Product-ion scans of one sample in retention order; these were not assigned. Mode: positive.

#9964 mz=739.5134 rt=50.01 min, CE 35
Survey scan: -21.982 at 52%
|mass|INTENSITY [%]|
|-----|-----|
|598.3788|100.0|

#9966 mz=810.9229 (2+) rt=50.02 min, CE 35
|mass|INTENSITY [%]|
|-----|-----|
|666.0085|12.0|
|680.0213|51.9|
|681.0328|5.2|
|722.6164|13.4|
|736.5747|100.0|
|737.4345|7.5|
|787.8937|11.4|
|788.5510|6.0|
|793.1096|8.1|
|1065.4803|6.9|
|1066.4255|6.4|
|1164.4874|16.9|
|1165.4830|9.4|
|1221.5177|6.5|

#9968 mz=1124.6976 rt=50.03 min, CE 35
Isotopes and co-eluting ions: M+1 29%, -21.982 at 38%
|mass|INTENSITY [%]|
|-----|-----|
|995.5634|7.3|
|1065.8097|15.2|
|1066.5938|100.0|
|1067.5581|4.3|
|1096.5760|4.6|
|1106.5754|26.2|

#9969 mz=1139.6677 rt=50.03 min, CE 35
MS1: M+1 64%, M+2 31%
|mass|INTENSITY [%]|
|-----|-----|
|1010.5154|4.0|
|1081.5830|100.0|
|1121.5964|41.1|

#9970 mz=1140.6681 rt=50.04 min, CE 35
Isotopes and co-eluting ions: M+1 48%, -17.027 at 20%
|mass|INTENSITY [%]|
|-----|-----|
|1081.6108|80.1|
|1082.5767|100.0|
|1121.5739|27.9|
|1122.5747|40.6|

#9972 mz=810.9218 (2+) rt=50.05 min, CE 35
|mass|INTENSITY [%]|
|-----|-----|
|665.9785|13.6|
|680.0060|46.2|
|680.9277|5.3|
|722.6332|13.8|
|736.5471|100.0|
|737.4230|10.4|
|787.8354|9.6|
|788.5452|11.5|
|793.5633|5.2|
|994.4360|4.5|
|1065.3958|6.3|
|1164.5472|13.1|
|1165.5277|9.7|
|1221.4620|8.8|

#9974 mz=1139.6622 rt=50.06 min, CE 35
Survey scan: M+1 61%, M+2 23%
|mass|INTENSITY [%]|
|-----|-----|
|1010.5251|4.3|
|1081.5583|100.0|
|1121.6011|35.0|

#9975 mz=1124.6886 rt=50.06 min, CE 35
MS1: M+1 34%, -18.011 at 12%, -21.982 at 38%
|mass|INTENSITY [%]|
|-----|-----|
|995.6069|6.6|
|1066.5315|100.0|
|1106.5721|24.0|

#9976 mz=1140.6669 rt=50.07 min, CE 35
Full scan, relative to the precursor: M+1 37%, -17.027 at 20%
|mass|INTENSITY [%]|
|-----|-----|
|1011.5670|4.2|
|1081.5774|100.0|
|1082.5701|98.6|
|1121.5989|35.1|
|1122.5850|39.9|

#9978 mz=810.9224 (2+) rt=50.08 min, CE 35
|mass|INTENSITY [%]|
|-----|-----|
|665.7692|6.6|
|666.4924|6.0|
|679.8061|26.3|
|680.4660|28.2|
|722.5597|14.5|
|727.6647|5.6|
|736.5653|100.0|
|737.4304|6.8|
|788.0851|17.0|
|793.4056|7.2|
|1065.3966|7.5|
|1164.5381|16.6|
|1165.6124|9.4|
|1221.4656|6.4|

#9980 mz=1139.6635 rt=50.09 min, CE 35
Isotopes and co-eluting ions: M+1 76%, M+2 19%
|mass|INTENSITY [%]|
|-----|-----|
|1081.5337|100.0|
|1121.5952|35.6|

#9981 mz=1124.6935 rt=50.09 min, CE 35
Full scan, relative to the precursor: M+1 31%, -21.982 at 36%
|mass|INTENSITY [%]|
|-----|-----|
|994.5945|4.2|
|995.6100|7.4|
|1065.5587|51.1|
|1066.5750|100.0|
|1105.6382|11.3|
|1106.6243|25.2|

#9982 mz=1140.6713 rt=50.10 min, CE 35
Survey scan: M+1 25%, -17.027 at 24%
|mass|INTENSITY [%]|
|-----|-----|
|1081.6207|34.0|
|1082.6278|100.0|
|1121.5919|13.3|
|1122.5294|41.9|

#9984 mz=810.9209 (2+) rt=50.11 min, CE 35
|mass|INTENSITY [%]|
|-----|-----|
|666.0469|19.2|
|680.0285|55.8|
|680.9236|6.1|
|722.6872|12.8|
|727.6490|6.5|
|736.5580|100.0|
|737.4498|10.1|
|788.1277|18.0|
|793.1775|6.1|
|1065.4745|9.2|
|1164.5273|17.9|
|1165.5105|10.3|
|1221.5731|7.7|
|1222.5923|6.2|

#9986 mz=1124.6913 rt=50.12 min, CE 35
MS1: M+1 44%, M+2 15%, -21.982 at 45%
|mass|INTENSITY [%]|
|-----|-----|
|994.6725|5.1|
|995.6372|6.5|
|1065.6738|70.3|
|1066.5964|100.0|
|1105.6129|16.9|
|1106.5815|23.8|

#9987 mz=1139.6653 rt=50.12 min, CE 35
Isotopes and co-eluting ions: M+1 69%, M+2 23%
|mass|INTENSITY [%]|
|-----|-----|
|1010.5009|5.1|
|1081.5657|100.0|
|1121.5699|38.6|

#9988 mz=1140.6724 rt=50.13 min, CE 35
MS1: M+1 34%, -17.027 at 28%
|mass|INTENSITY [%]|
|-----|-----|
|1011.5730|4.1|
|1081.6240|70.9|
|1082.5864|100.0|
|1121.6489|23.6|
|1122.6167|42.9|

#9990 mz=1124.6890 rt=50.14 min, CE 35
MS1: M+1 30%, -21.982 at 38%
|mass|INTENSITY [%]|
|-----|-----|
|994.5669|6.4|
|995.6647|6.6|
|1065.6317|88.2|
|1066.6177|100.0|
|1105.6794|21.2|
|1106.6462|24.1|

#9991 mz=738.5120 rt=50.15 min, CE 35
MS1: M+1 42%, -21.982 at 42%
|mass|INTENSITY [%]|
|-----|-----|
|597.5070|100.0|

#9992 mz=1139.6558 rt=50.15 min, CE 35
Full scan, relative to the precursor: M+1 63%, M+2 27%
|mass|INTENSITY [%]|
|-----|-----|
|1081.5842|100.0|
|1121.5800|38.5|

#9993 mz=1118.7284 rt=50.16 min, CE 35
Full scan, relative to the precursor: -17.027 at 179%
|mass|INTENSITY [%]|
|-----|-----|
|496.4879|100.0|
|581.4576|26.1|
|603.0318|13.0|
|790.2598|21.0|
|794.3898|24.0|
|838.5897|65.9|
|876.8971|34.9|
|962.4250|54.8|
|1061.6968|23.8|
|1091.7275|67.0|
|1101.2039|35.7|

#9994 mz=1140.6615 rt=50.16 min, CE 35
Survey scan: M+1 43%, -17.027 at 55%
|mass|INTENSITY [%]|
|-----|-----|
|1011.5538|4.5|
|1081.6282|77.1|
|1082.5825|100.0|
|1121.6162|26.4|
|1122.5710|40.7|

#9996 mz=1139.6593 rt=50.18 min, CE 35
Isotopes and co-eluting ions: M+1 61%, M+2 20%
|mass|INTENSITY [%]|
|-----|-----|
|1081.5558|100.0|
|1121.5854|40.7|

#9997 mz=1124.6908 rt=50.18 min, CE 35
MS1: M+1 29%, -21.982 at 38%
|mass|INTENSITY [%]|
|-----|-----|
|995.6548|6.1|
|1065.6733|12.9|
|1066.5990|100.0|
|1067.6649|5.7|
|1106.6680|24.9|

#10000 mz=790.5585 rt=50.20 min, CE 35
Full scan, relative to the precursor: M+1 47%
|mass|INTENSITY [%]|
|-----|-----|
|448.0398|12.2|
|478.4303|37.1|
|502.2963|31.6|
|503.3362|9.7|
|504.5309|19.9|
|575.3801|21.6|
|591.1707|37.3|
|650.4771|20.3|
|662.8572|14.2|
|690.3969|19.9|
|756.4077|32.7|
|771.7280|19.2|
|772.5042|100.0|
|773.3019|12.2|

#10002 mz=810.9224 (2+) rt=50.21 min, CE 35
|mass|INTENSITY [%]|
|-----|-----|
|666.0932|13.6|
|680.0600|52.1|
|680.9399|6.0|
|722.4743|10.2|
|723.2769|6.5|
|736.5261|100.0|
|737.3463|14.0|
|788.0735|16.8|
|793.2262|8.2|
|1065.4272|7.2|
|1164.4531|19.0|
|1165.4402|9.2|
|1221.5352|9.0|
|1222.5287|6.2|

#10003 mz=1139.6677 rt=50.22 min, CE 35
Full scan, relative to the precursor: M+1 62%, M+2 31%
|mass|INTENSITY [%]|
|-----|-----|
|1010.5131|4.2|
|1081.5383|100.0|
|1121.5734|36.3|

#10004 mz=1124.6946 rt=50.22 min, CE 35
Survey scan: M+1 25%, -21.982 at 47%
|mass|INTENSITY [%]|
|-----|-----|
|994.5117|4.2|
|995.5636|6.6|
|1065.6355|46.0|
|1066.6082|100.0|
|1096.6802|4.2|
|1105.7166|10.9|
|1106.6364|22.2|

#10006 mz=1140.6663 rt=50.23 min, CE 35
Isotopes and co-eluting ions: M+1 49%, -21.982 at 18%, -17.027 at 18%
|mass|INTENSITY [%]|
|-----|-----|
|1081.5780|85.6|
|1082.6119|100.0|
|1121.6439|28.8|
|1122.6025|44.6|

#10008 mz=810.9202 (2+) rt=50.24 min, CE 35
|mass|INTENSITY [%]|
|-----|-----|
|665.8181|9.7|
|666.5820|8.7|
|679.8102|37.4|
|680.4824|36.0|
|722.4107|8.3|
|736.3135|100.0|
|737.0148|52.8|
|787.8483|16.3|
|788.6804|11.7|
|793.1078|8.6|
|1065.5073|12.4|
|1164.5012|22.0|
|1165.5127|11.1|
|1221.4712|12.0|

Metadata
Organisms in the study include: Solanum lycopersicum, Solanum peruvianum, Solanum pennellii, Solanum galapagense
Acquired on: LTQ-FT (Thermo Fisher Scientific)
This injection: organism: Solanum galapagense; cultivar: LA1408; tissue: fruit
Title: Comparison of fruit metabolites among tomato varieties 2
